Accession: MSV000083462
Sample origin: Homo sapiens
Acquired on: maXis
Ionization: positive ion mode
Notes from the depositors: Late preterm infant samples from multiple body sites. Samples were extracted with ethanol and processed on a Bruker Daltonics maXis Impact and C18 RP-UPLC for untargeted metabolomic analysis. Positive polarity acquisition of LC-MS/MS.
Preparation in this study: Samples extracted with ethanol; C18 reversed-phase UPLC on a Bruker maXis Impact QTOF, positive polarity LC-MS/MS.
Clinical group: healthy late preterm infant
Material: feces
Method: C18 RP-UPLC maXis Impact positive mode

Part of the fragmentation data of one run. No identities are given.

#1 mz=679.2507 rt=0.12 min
<mz_values>337.1041 338.1087 365.1359 366.1409</mz_values>
<intensity_values>524 102 1000 183</intensity_values>

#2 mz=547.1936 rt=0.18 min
<mz_values>233.0784 337.1037 338.1084</mz_values>
<intensity_values>169 1000 194</intensity_values>

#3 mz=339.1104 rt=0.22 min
<mz_values>105.0331 162.9935 163.0757 172.9779 182.9618 190.9885 191.9912 192.9863 200.9725 201.9730 202.9715 218.9836 219.9828 220.9821 241.9990 332.9653 337.1022</mz_values>
<intensity_values>101 162 72 56 85 184 86 101 220 48 80 1000 282 273 45 70 109</intensity_values>

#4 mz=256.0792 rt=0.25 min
<mz_values>84.0808 101.0079 119.0194 125.0705 143.0188 145.0340 157.0343 161.0295 167.1177 173.0298 185.0294 187.0446 194.1288 195.1127 196.1160 197.0292 245.0498 254.1606</mz_values>
<intensity_values>58 57 118 98 122 64 72 144 231 77 93 65 64 1000 125 75 59 138</intensity_values>

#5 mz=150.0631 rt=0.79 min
<mz_values>77.0388 95.0492 105.0345</mz_values>
<intensity_values>268 304 1000</intensity_values>

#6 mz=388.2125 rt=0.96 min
<mz_values>116.0691 128.0715 128.1061 146.0597 164.1068 170.0603 188.0706 212.1283 229.1540 230.1383 242.1006 248.1494 307.1658 337.1776 355.1867 373.1983</mz_values>
<intensity_values>43 53 45 55 100 205 148 190 48 1000 65 66 222 54 264 47</intensity_values>

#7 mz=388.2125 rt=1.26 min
<mz_values>116.0706 164.1068 194.1185 212.1283 229.1547 230.1389 231.1411 242.1037 248.1490 307.1656 355.1870 373.1977</mz_values>
<intensity_values>95 99 43 149 58 1000 46 42 57 316 264 60</intensity_values>

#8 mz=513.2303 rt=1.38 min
<mz_values>134.0715 180.0771 181.0794 267.1032 293.1619 321.1564 337.1065</mz_values>
<intensity_values>66 1000 119 44 202 90 61</intensity_values>

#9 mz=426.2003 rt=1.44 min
<mz_values>123.0446 134.0716 139.0393 147.0445 165.0544 180.0774 181.0803 207.0655 291.0866 293.1617</mz_values>
<intensity_values>117 122 339 60 58 1000 72 43 44 47</intensity_values>

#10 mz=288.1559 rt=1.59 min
<mz_values>86.0978 110.0952 119.0502 121.0646 123.0444 139.0391 144.1042 147.0445 151.0393 161.0604 163.0410 179.0695 207.0673</mz_values>
<intensity_values>74 58 89 79 469 1000 283 253 51 164 60 60 152</intensity_values>

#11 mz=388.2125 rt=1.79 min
<mz_values>105.0333 116.0732 128.1094 134.0701 138.0536 144.0660 164.1063 180.0768 194.1196 212.1283 213.1298 230.1400 231.1442 242.0998 248.1487 307.1649 355.1883 373.2013</mz_values>
<intensity_values>68 85 57 62 44 230 201 91 66 239 44 1000 56 46 114 389 281 74</intensity_values>

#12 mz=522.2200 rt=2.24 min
<mz_values>237.1233 286.1035 292.0976 308.0820 326.0987 337.1052 379.1598 381.1288 407.1548 425.1704 426.1698 464.1479 478.1927 492.2083 493.2126 494.1562 522.2198</mz_values>
<intensity_values>35 37 29 64 93 163 122 31 39 235 41 46 60 53 32 45 1000</intensity_values>

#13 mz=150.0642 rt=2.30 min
<mz_values>77.0393 95.0494 105.0356 106.0389</mz_values>
<intensity_values>220 267 1000 58</intensity_values>

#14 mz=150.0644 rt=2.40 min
<mz_values>77.0394 95.0491 105.0350 106.0394</mz_values>
<intensity_values>132 289 1000 67</intensity_values>

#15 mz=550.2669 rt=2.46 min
<mz_values>233.0798 235.0847 236.0877 294.1219 304.1060 305.1062 322.1181 323.1195 337.1072 338.1110 389.1968 407.2085 408.2111 417.1914 418.1937 435.2014 436.2007 550.2675</mz_values>
<intensity_values>148 702 117 128 948 129 1000 194 958 238 184 407 71 416 131 447 118 254</intensity_values>

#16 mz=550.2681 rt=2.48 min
<mz_values>233.0803 235.0844 236.0853 294.1233 304.1071 305.1076 322.1182 323.1204 337.1071 338.1105 389.1952 407.2082 408.2101 417.1908 418.1971 435.2025 436.2041 550.2680</mz_values>
<intensity_values>109 716 103 222 837 131 869 165 1000 366 184 393 97 408 109 342 127 226</intensity_values>

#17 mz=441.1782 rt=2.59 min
<mz_values>116.0717 117.0739 134.0777 142.0896 149.0631 166.0586 185.0437 201.1290 204.0786 213.1252 227.0668 233.0806 235.1081 251.1315 259.0768 279.1450 297.1596 441.1773</mz_values>
<intensity_values>112 37 22 19 22 21 70 34 54 195 59 87 21 22 23 30 27 1000</intensity_values>

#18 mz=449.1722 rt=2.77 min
<mz_values>130.0665 146.0611 156.0823 183.0938 184.0779 185.0811 188.0727 229.0996 230.1030 257.0956</mz_values>
<intensity_values>244 54 77 274 850 112 96 1000 142 52</intensity_values>

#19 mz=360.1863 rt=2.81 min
<mz_values>70.0662 105.0350 116.0726 120.0829 163.0778 164.0823 167.0817 181.0518 213.1277 216.1263 217.1363</mz_values>
<intensity_values>51 811 149 156 1000 93 61 51 88 73 80</intensity_values>

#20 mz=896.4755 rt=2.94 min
<mz_values>213.1268 266.1273 346.1555 363.1826 423.2649 446.2220 474.2157 475.2169 476.2665 571.2676 656.3596 657.3629 684.3561 685.3585 686.3619 896.4767</mz_values>
<intensity_values>151 51 92 94 49 124 597 155 40 111 154 60 857 334 64 1000</intensity_values>

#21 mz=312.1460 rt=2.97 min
<mz_values>105.0352 149.0616 207.1517 225.1629 293.1888</mz_values>
<intensity_values>292 1000 97 57 46</intensity_values>

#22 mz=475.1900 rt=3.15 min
<mz_values>130.0671 133.0863 156.0844 159.0925 183.0946 184.0785 185.0818 188.0732 213.1257 229.1009 230.1052 255.1147 260.1183 265.1072</mz_values>
<intensity_values>130 54 48 44 173 678 69 103 102 1000 139 43 54 66</intensity_values>

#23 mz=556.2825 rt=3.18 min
<mz_values>116.0717 138.0541 213.1264 214.1293 235.1076 316.1682 344.1644 348.1958 362.1737 441.2158 443.2351 459.2286 460.2318 528.2790 556.2823</mz_values>
<intensity_values>12 11 117 16 28 18 17 11 48 11 15 224 61 13 1000</intensity_values>

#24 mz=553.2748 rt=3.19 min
<mz_values>116.0720 213.1267 214.1295 316.1669 326.2121 362.1739 459.2284 460.2308</mz_values>
<intensity_values>49 1000 131 42 70 119 494 77</intensity_values>

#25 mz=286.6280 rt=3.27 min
<mz_values>70.0670 95.0876 109.0657 121.0648 123.0836 130.0674 132.0451 144.1045 157.0785 158.0632 159.0663 160.0774 194.1195 215.0258 217.1121 226.1194 240.1132 243.1538</mz_values>
<intensity_values>97 63 66 74 63 332 163 85 68 1000 90 243 77 76 133 104 79 438</intensity_values>

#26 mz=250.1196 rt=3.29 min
<mz_values>115.0566 128.0640 129.0724 131.0881 141.0710 142.0776 144.0594 145.0669 157.0661 158.0755 159.0834 170.0760 171.0817 173.0636 187.0777 189.0574 203.0736 204.0805</mz_values>
<intensity_values>364 477 931 399 637 355 710 405 440 405 1000 447 257 317 519 302 552 622</intensity_values>

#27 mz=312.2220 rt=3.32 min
<mz_values>85.0300 105.0349 149.0622 312.2236</mz_values>
<intensity_values>183 365 1000 49</intensity_values>

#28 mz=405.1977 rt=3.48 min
<mz_values>103.0560 105.0356 105.0717 107.0490 110.0981 121.0673 161.0625 163.0773 167.0735 168.0760 181.0868 187.0751 193.0880 233.1166 287.2039 403.1953</mz_values>
<intensity_values>63 67 47 40 42 75 111 113 1000 108 52 46 134 42 44 62</intensity_values>

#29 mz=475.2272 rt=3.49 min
<mz_values>130.0675 183.0943 184.0786 185.0818 188.0743 213.1269 229.1009 230.1033 257.0961 265.1455</mz_values>
<intensity_values>105 187 512 70 118 58 1000 135 62 48</intensity_values>

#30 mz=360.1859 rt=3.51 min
<mz_values>105.0352 106.0395 111.0459 121.0676 123.0822 135.0847 139.0771 143.0943 149.0630 151.1163 159.0693 163.0781 164.0799 170.0843 185.0753 202.1122 216.1264 236.1760</mz_values>
<intensity_values>790 54 47 44 55 57 47 40 43 56 72 1000 123 83 54 91 91 61</intensity_values>

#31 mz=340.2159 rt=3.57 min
<mz_values>73.0310 95.0511 105.0355 107.0853 121.0666 135.0822 145.1092 163.0784 164.0831 181.0534 193.1408 235.1861 245.0807 253.1954 263.0862 265.1487 338.1161 338.2487</mz_values>
<intensity_values>59 64 1000 66 76 66 58 893 79 185 57 86 61 98 52 51 73 73</intensity_values>

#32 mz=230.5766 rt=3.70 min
<mz_values>77.0402 95.0507 105.0359 106.0393 149.0627 150.0663 160.9943 179.0051 197.0162 215.0270</mz_values>
<intensity_values>55 92 1000 93 598 103 75 186 350 459</intensity_values>

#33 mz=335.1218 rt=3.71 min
<mz_values>105.0358 106.0392 145.0202 149.0629 160.9944 163.0312 179.0053 181.0420 197.0162 207.0579 215.0270 225.0687 230.0749 231.0770 249.0485 267.0594 285.0706 286.0737</mz_values>
<intensity_values>866 70 87 212 88 205 203 138 362 155 549 92 1000 49 70 351 497 62</intensity_values>

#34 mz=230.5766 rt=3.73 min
<mz_values>77.0407 95.0516 105.0361 106.0396 149.0627 150.0666 160.9949 163.0320 179.0057 197.0164 215.0276</mz_values>
<intensity_values>65 109 1000 107 593 94 83 42 184 342 488</intensity_values>

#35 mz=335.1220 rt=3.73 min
<mz_values>105.0358 106.0392 145.0203 149.0629 160.9946 163.0314 179.0052 181.0423 197.0164 207.0578 215.0270 216.0314 225.0692 230.0749 249.0487 267.0594 285.0705 286.0739</mz_values>
<intensity_values>850 69 81 234 86 203 228 153 391 142 566 43 94 1000 60 331 526 59</intensity_values>

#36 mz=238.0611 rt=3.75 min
<mz_values>77.0387 81.0358 85.0293 95.0493 103.0577 105.0361 105.0707 106.0391 132.9778 133.1018 149.0628 150.9870 153.1417 163.0783 168.9985 195.0172 197.0151 212.9882</mz_values>
<intensity_values>62 61 72 96 50 1000 74 55 53 77 291 554 51 59 169 74 54 133</intensity_values>

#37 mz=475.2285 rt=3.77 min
<mz_values>130.0676 146.0632 183.0951 184.0793 185.0825 188.0744 229.1015 230.1047 257.0967</mz_values>
<intensity_values>129 41 205 495 64 105 1000 157 52</intensity_values>

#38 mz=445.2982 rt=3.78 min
<mz_values>89.0615 133.0888 177.1157 233.0831 234.0873</mz_values>
<intensity_values>69 76 46 1000 116</intensity_values>

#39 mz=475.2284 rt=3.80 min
<mz_values>130.0676 146.0627 156.0837 183.0953 184.0794 185.0827 188.0740 229.1015 230.1049 257.0971</mz_values>
<intensity_values>131 40 41 209 540 74 93 1000 157 50</intensity_values>

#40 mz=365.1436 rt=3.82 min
<mz_values>105.0345 107.0870 109.0679 110.0719 117.0727 123.0838 131.0886 133.1033 147.0831 156.0789 171.0829 181.0987 251.1286 293.1404 309.1747 349.2057 363.1896 365.1451</mz_values>
<intensity_values>180 166 148 156 142 193 185 139 151 210 190 147 1000 213 177 560 231 742</intensity_values>

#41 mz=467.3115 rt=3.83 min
<mz_values>89.0616 124.0856 131.0876 133.0889 144.0812 149.0619 156.0816 170.0621 177.1164 215.0855 221.1428 229.1589 261.1170 296.2029 344.1812 447.2415 465.2531 465.2988</mz_values>
<intensity_values>702 174 129 1000 119 155 148 213 426 180 137 178 207 164 240 200 190 116</intensity_values>

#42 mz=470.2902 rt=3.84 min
<mz_values>89.0617 130.0671 133.0883 156.0831 170.0622 177.1161 183.0952 184.0789 188.0746 215.0845 229.1012 229.1592 233.0822 261.1131 344.1774 467.2733 468.2750 468.3130</mz_values>
<intensity_values>502 196 437 187 511 223 360 660 130 282 1000 420 187 125 150 125 109 156</intensity_values>

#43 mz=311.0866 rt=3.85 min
<mz_values>92.0512 108.0464 154.0641 155.0713 156.0143 156.0797 157.0827 173.0616 218.0270 245.1080 311.0866</mz_values>
<intensity_values>197 338 102 78 402 1000 60 78 76 119 214</intensity_values>

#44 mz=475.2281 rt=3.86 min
<mz_values>87.0465 89.0618 102.0691 116.0731 124.0832 130.0672 133.0883 156.0824 183.0959 184.0789 185.0836 188.0749 229.1012 230.1040 233.0830 299.1436 381.1682 473.2693</mz_values>
<intensity_values>70 266 70 63 67 122 323 72 214 576 65 107 1000 155 61 92 57 56</intensity_values>

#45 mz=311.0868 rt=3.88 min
<mz_values>92.0514 108.0464 141.0559 154.0642 155.0718 156.0145 156.0799 157.0827 173.0619 218.0273 230.0842 245.1080 311.0872</mz_values>
<intensity_values>238 396 41 119 80 403 1000 65 75 79 45 116 162</intensity_values>

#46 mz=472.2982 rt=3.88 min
<mz_values>73.0297 87.0467 89.0620 102.0693 116.0732 120.0841 131.0893 133.0886 156.0838 168.0832 177.1162 183.0979 184.0791 215.0879 229.1015 229.1618 233.0836 261.1153</mz_values>
<intensity_values>125 109 574 218 125 116 200 544 320 124 162 227 388 175 1000 155 167 184</intensity_values>

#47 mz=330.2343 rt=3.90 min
<mz_values>105.0354 109.1032 127.1141 144.1048 149.0626 150.0662 255.1175 330.2343</mz_values>
<intensity_values>241 366 113 40 1000 61 52 152</intensity_values>

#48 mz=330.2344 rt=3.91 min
<mz_values>105.0353 109.1035 127.1149 149.0630 150.0664 330.2354</mz_values>
<intensity_values>224 372 101 1000 59 136</intensity_values>

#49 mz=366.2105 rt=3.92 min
<mz_values>95.0540 105.0368 105.0722 110.0733 111.0766 119.0846 145.1048 147.1174 149.0626 156.0800 215.0280 251.1336 302.1927 347.1969 348.2001 349.2062 351.2390 366.2067</mz_values>
<intensity_values>43 78 58 1000 105 42 47 76 106 461 51 57 221 54 65 108 46 116</intensity_values>

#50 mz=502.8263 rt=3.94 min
<mz_values>89.0609 103.0423 105.0709 109.0669 119.0890 133.0892 149.0614 168.1087 170.0644 177.1171 215.0865 233.0831 263.1448 277.1060 291.1632 295.0558 484.3134 501.2723</mz_values>
<intensity_values>435 142 121 118 121 771 181 137 836 123 399 249 1000 140 173 138 167 173</intensity_values>

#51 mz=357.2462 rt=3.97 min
<mz_values>84.0830 93.0729 105.0357 105.0739 123.1193 129.1050 130.0886 131.0897 133.1035 137.0641 147.1181 163.0786 165.0944 165.1326 175.1139 193.1268 321.2232 357.2469</mz_values>
<intensity_values>1000 67 245 74 82 455 822 67 162 66 613 429 64 110 74 159 75 172</intensity_values>

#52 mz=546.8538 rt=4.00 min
<mz_values>80.0559 87.0455 89.0618 102.0695 124.0814 133.0892 144.0795 146.0966 156.0798 177.1154 221.1436 233.0826 337.1120 338.1150 544.3507 545.3035 545.3517</mz_values>
<intensity_values>49 67 341 92 75 488 48 53 63 235 48 126 1000 189 86 49 44</intensity_values>

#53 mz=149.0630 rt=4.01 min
<mz_values>77.0401 95.0516 105.0373 106.0401 149.0626</mz_values>
<intensity_values>203 331 1000 112 150</intensity_values>

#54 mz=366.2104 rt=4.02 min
<mz_values>110.0738 111.0770 147.1199 156.0806 302.1927 348.2015 366.2090</mz_values>
<intensity_values>1000 56 72 384 222 59 44</intensity_values>

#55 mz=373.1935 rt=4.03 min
<mz_values>85.0312 91.0548 97.0307 105.0709 107.0880 119.0881 127.0411 133.1040 137.0627 145.0522 147.1203 148.1227 149.0640 151.0790 165.1321 175.1161 193.1264 211.1397</mz_values>
<intensity_values>257 117 252 200 108 123 130 575 211 153 1000 108 147 117 276 181 598 176</intensity_values>

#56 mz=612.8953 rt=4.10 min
<mz_values>80.0568 87.0465 89.0619 102.0702 107.0512 124.0840 133.0525 133.0887 144.0807 146.0968 155.1020 177.1160 189.1308 221.1436 283.1765 307.1766 487.1820 611.3392</mz_values>
<intensity_values>60 82 552 159 120 157 107 1000 58 97 145 475 58 104 149 65 59 68</intensity_values>

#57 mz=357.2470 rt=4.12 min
<mz_values>84.0831 85.0861 105.0359 105.0725 129.1051 130.0892 133.1045 147.1188 155.0848 165.1315 193.1270 275.2177 276.2032 303.2135 321.2249 322.2285 357.2471</mz_values>
<intensity_values>1000 54 40 56 582 567 70 483 48 56 83 40 44 56 296 50 118</intensity_values>

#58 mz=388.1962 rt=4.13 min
<mz_values>130.0681 146.0636 156.0847 183.0963 184.0800 185.0834 188.0750 229.1026 230.1057</mz_values>
<intensity_values>253 71 129 286 1000 109 83 488 67</intensity_values>

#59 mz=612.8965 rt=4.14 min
<mz_values>89.0612 130.0687 133.0885 149.0627 175.1173 177.1155 184.0803 185.0816 229.1024 230.1064 315.1782 342.1873 357.2448 371.1681 385.2530 388.1957 389.1992 611.3621</mz_values>
<intensity_values>163 81 156 64 107 101 1000 96 948 88 243 71 79 117 298 898 187 152</intensity_values>

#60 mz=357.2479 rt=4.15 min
<mz_values>84.0831 105.0358 105.0724 119.0887 129.1057 130.0895 133.1043 141.0583 147.1188 155.0854 163.0802 165.1315 193.1273 275.2194 303.2151 321.2260 322.2279 357.2480</mz_values>
<intensity_values>1000 53 58 47 554 557 64 57 497 48 69 52 90 49 55 314 50 144</intensity_values>

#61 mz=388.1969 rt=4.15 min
<mz_values>130.0685 146.0632 156.0849 168.0852 183.0963 184.0805 185.0840 188.0753 229.1031 230.1060</mz_values>
<intensity_values>286 73 147 47 334 1000 115 104 508 61</intensity_values>

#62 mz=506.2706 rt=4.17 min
<mz_values>86.0987 120.0842 133.0644 199.1853 222.0633 229.1232 233.1712 234.1729 246.1514 261.1665 262.1689 313.2252 331.2362 454.3048 472.3183 490.3288 491.3305 506.2710</mz_values>
<intensity_values>255 647 224 132 105 74 919 213 181 515 88 78 113 97 349 1000 198 588</intensity_values>

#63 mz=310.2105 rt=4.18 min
<mz_values>79.0574 85.0314 93.0723 95.0887 107.0508 107.0886 121.1057 137.1000 144.1060 145.1084 149.1010 151.1164 251.1361 290.2193 292.2323 293.2381 308.2274 310.2109</mz_values>
<intensity_values>57 1000 74 55 87 80 97 63 153 70 140 63 89 55 183 57 70 149</intensity_values>

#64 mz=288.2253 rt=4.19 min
<mz_values>85.0312 144.1060 229.1501 288.2255</mz_values>
<intensity_values>1000 122 121 187</intensity_values>

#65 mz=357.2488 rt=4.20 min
<mz_values>84.0835 85.0864 105.0726 129.1059 130.0899 131.0924 133.1048 147.1193 165.1317 193.1277 275.2196 293.2309 321.2269 339.2375 357.2485</mz_values>
<intensity_values>1000 54 46 113 829 60 123 320 52 110 114 186 83 48 110</intensity_values>

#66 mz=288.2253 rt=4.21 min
<mz_values>85.0313 144.1069 229.1512 288.2248</mz_values>
<intensity_values>1000 139 84 186</intensity_values>

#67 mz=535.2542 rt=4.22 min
<mz_values>85.0308 97.0306 99.0465 109.0304 127.0423 133.1047 145.0540 147.1211 148.1236 165.1328 175.1175 193.1279 194.1302 211.1386 229.1494 355.1874 532.3983 533.4001</mz_values>
<intensity_values>240 148 77 111 430 308 588 620 87 302 154 1000 178 447 76 175 480 99</intensity_values>

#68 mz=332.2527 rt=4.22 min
<mz_values>85.0316 105.0363 144.1061 149.0639 150.0675 332.2527</mz_values>
<intensity_values>200 264 44 1000 74 121</intensity_values>

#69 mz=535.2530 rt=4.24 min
<mz_values>85.0310 97.0305 109.0305 127.0424 133.1041 145.0539 147.1208 148.1241 165.1318 175.1159 193.1278 194.1300 211.1381 355.1847 373.1966 514.3853 532.3983 533.3987</mz_values>
<intensity_values>159 131 77 339 255 388 491 64 166 109 714 108 273 94 64 88 1000 304</intensity_values>

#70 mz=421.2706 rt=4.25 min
<mz_values>121.0665 131.0896 145.1045 147.0851 147.1207 159.1207 180.9936 263.0852 273.1932 287.2091 313.2263 331.2169 341.2202 342.2225 349.2264 367.2390 385.2442 421.2719</mz_values>
<intensity_values>179 171 196 165 154 139 228 187 166 291 148 154 1000 277 157 413 220 152</intensity_values>

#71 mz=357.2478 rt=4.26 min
<mz_values>84.0832 85.0857 129.1059 130.0896 131.0929 147.1192 193.1272 217.1644 218.1679 235.1753 248.2076 258.1917 275.2188 276.2205 293.2302 294.2299 321.2254 339.2369</mz_values>
<intensity_values>1000 51 186 735 49 188 63 314 56 128 99 53 270 46 421 64 85 87</intensity_values>

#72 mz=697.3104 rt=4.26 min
<mz_values>85.0305 97.0309 127.0424 133.1044 145.0531 147.1206 163.0636 165.1316 175.1155 193.1274 194.1308 211.1386 212.1418 229.1500 337.1738 355.1844 357.2482 373.1962</mz_values>
<intensity_values>159 125 355 125 630 392 137 195 100 1000 142 674 94 208 81 302 332 274</intensity_values>

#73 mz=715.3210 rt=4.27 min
<mz_values>85.0309 97.0311 127.0423 133.1047 145.0536 147.1208 163.0648 165.1317 175.1165 193.1275 194.1312 211.1384 212.1422 229.1496 337.1733 355.1852 357.2479 373.1961</mz_values>
<intensity_values>155 143 373 105 805 347 183 171 108 1000 139 722 93 267 112 374 110 361</intensity_values>

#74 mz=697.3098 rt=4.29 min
<mz_values>85.0309 97.0308 127.0419 133.1042 145.0530 147.1205 163.0638 165.1319 175.1167 193.1267 194.1305 211.1376 212.1413 229.1490 337.1743 355.1841 357.2487 373.1944</mz_values>
<intensity_values>184 197 386 133 709 415 112 205 165 1000 145 747 108 219 95 329 104 246</intensity_values>
